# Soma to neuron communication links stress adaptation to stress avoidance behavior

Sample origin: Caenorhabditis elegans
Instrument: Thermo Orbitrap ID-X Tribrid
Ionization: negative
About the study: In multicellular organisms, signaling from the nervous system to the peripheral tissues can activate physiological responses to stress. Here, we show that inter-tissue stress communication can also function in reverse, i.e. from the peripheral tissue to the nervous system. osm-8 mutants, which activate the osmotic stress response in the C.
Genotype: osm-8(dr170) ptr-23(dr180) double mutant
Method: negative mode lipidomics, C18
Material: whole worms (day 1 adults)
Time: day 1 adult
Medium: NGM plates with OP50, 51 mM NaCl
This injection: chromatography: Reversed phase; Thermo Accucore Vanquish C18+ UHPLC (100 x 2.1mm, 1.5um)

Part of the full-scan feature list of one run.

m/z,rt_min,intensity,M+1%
870.546,9.00,7.3e4,-
337.236,9.00,5.0e4,-
395.192,9.00,4.7e4,-
808.512,9.03,3.8e5,52
709.481,9.03,2.4e5,42
447.187,9.03,5.0e4,-
746.497,9.05,2.4e5,43
784.512,9.05,1.3e5,49
804.517,9.05,4.8e4,-
439.342,9.05,4.5e4,-
758.534,9.08,8.5e4,-
868.510,9.08,5.8e4,-
589.286,9.08,5.3e4,-
908.562,9.10,1.5e5,57
314.010,9.10,6.7e4,-
748.491,9.13,3.7e5,47
305.124,9.13,4.9e4,-
577.286,9.13,4.6e4,-
408.348,9.15,1.2e5,-
685.540,9.15,8.6e4,-
605.354,9.15,4.4e4,-
896.562,9.18,1.8e5,44
339.217,9.18,5.0e4,-
742.502,9.20,9.1e4,-
790.536,9.20,8.0e4,-
497.348,9.20,4.5e4,-
627.520,9.23,2.5e5,40
776.522,9.23,2.1e5,51
965.535,9.23,1.9e5,-
772.512,9.23,1.6e5,-
405.249,9.23,5.9e4,-
705.473,9.23,5.4e4,-
404.200,9.23,5.1e4,-
768.518,9.25,2.1e5,47
784.512,9.25,1.2e5,-
854.581,9.25,7.5e4,-
301.093,9.28,6.1e4,-
407.314,9.31,1.1e5,-
796.512,9.31,9.4e4,-
632.510,9.31,5.8e4,-
455.374,9.31,5.2e4,-
270.215,9.31,4.5e4,-
645.497,9.33,1.2e5,-
637.254,9.33,7.4e4,-
972.593,9.33,6.1e4,-
615.520,9.33,6.1e4,-
393.213,9.33,5.2e4,-
479.249,9.33,4.6e4,-
822.528,9.36,1.1e5,53
255.160,9.36,1.0e5,-
742.538,9.36,6.2e4,-
411.275,9.36,5.4e4,-
867.550,9.36,4.9e4,-
852.575,9.38,3.9e5,54
439.379,9.38,7.2e4,-
427.342,9.38,5.1e4,-
273.978,9.38,4.9e4,-
762.507,9.41,2.7e5,51
643.515,9.41,7.2e4,-
443.301,9.41,5.8e4,-
499.327,9.41,4.9e4,-
693.473,9.43,3.0e5,51
396.348,9.43,1.4e5,-
834.528,9.43,1.3e5,-
425.327,9.43,9.0e4,-
920.562,9.43,6.4e4,-
381.301,9.43,5.3e4,-
721.480,9.46,1.3e5,-
742.502,9.46,9.1e4,-
948.584,9.46,5.4e4,-
453.358,9.46,5.0e4,-
485.457,9.48,3.7e5,34
697.481,9.48,3.5e5,47
724.491,9.48,2.8e5,-
441.213,9.48,6.5e4,-
752.521,9.48,5.6e4,-
471.332,9.48,4.6e4,-
483.259,9.48,4.6e4,-
659.466,9.51,2.1e5,36
864.617,9.51,1.6e5,-
864.630,9.51,1.6e5,-
810.528,9.51,1.4e5,40
497.384,9.51,4.8e4,-
850.559,9.53,2.1e5,-
599.445,9.53,1.1e5,-
774.506,9.53,7.1e4,-
760.549,9.53,6.8e4,-
740.523,9.53,6.7e4,-
946.577,9.56,2.7e5,50
442.390,9.56,9.7e4,-
339.254,9.56,6.9e4,-
455.265,9.56,6.7e4,-
469.244,9.56,5.4e4,-
289.992,9.56,5.3e4,-
331.212,9.56,5.2e4,-
780.517,9.56,5.2e4,-
648.460,9.58,2.4e5,-
366.337,9.58,1.3e5,-
411.238,9.58,4.6e4,-
367.212,9.58,4.5e4,-
772.512,9.61,3.2e5,41
734.497,9.61,8.0e4,-
381.373,9.61,7.0e4,-
321.192,9.61,5.3e4,-
784.512,9.61,5.2e4,-
371.134,9.63,4.9e4,-
409.295,9.63,4.5e4,-
761.581,9.66,2.5e5,47
411.202,9.66,5.8e4,-
415.306,9.66,4.5e4,-
362.190,9.66,4.4e4,-
685.480,9.69,2.3e5,-
760.512,9.69,1.4e5,-
761.513,9.69,1.3e5,-
763.511,9.69,5.2e4,-
477.306,9.69,4.8e4,-
309.280,9.69,4.7e4,-
739.539,9.71,3.9e5,-
643.457,9.71,6.3e4,-
788.544,9.71,5.5e4,-
267.160,9.71,5.3e4,-
934.578,9.74,1.3e5,47
884.562,9.74,1.1e5,58
270.215,9.74,4.5e4,-
405.249,9.76,5.0e4,-
507.281,9.76,5.0e4,-
735.496,9.79,3.6e5,-
806.533,9.79,8.0e4,-
577.323,9.79,5.2e4,-
437.239,9.79,5.0e4,-
563.307,9.79,4.5e4,-
922.578,9.81,1.6e5,55
878.591,9.81,1.3e5,71
752.523,9.81,9.8e4,-
674.476,9.84,3.8e5,42
764.523,9.84,9.4e4,-
499.364,9.84,4.7e4,-
772.512,9.86,2.5e5,43
742.537,9.86,6.9e4,-
700.323,9.89,1.2e5,-
395.192,9.89,5.0e4,-
972.593,9.91,1.7e5,67
739.479,9.91,1.6e5,49
475.218,9.91,9.9e4,-
643.515,9.91,8.4e4,-
876.575,9.91,5.0e4,-
897.548,9.94,1.2e5,65
893.565,9.94,5.5e4,-
605.318,9.94,4.7e4,-
334.159,9.94,4.5e4,-
365.267,9.96,6.0e4,-
446.247,9.96,4.8e4,-
686.476,9.99,2.3e5,-
788.523,9.99,1.4e5,57
253.181,9.99,4.8e4,-
723.496,10.02,2.2e5,-
761.580,10.02,1.3e5,-
750.507,10.02,7.2e4,-
439.306,10.02,4.5e4,-
810.528,10.04,1.8e5,48
766.538,10.04,1.5e5,55
730.502,10.04,1.2e5,-
884.562,10.04,1.2e5,-
545.333,10.04,6.8e4,-
281.176,10.04,5.7e4,-
393.213,10.04,5.2e4,-
536.279,10.04,4.7e4,-
603.302,10.04,4.4e4,-
733.502,10.07,2.3e5,44
818.495,10.07,1.8e5,34
1480.038,10.07,1.6e5,72
302.169,10.07,5.2e4,-
533.297,10.09,1.3e5,-
418.216,10.09,7.9e4,-
425.290,10.09,6.4e4,-
367.176,10.09,5.7e4,-
427.342,10.09,5.6e4,-
543.281,10.09,4.8e4,-
376.205,10.09,4.7e4,-
756.518,10.12,2.8e5,45
728.523,10.12,2.1e5,-
667.332,10.12,1.1e5,-
778.537,10.12,7.4e4,-
455.337,10.12,7.2e4,-
457.317,10.12,6.7e4,-
483.369,10.12,5.9e4,-
339.217,10.12,5.2e4,-
525.380,10.12,4.5e4,-
469.317,10.12,4.5e4,-
631.333,10.12,4.5e4,-
415.306,10.12,4.4e4,-
648.324,10.14,3.5e5,42
477.234,10.14,2.0e5,-
759.517,10.14,1.8e5,-
731.386,10.14,1.5e5,62
699.321,10.14,1.1e5,-
621.305,10.14,1.1e5,-
569.296,10.14,9.2e4,-
271.228,10.14,9.1e4,-
669.473,10.14,9.1e4,-
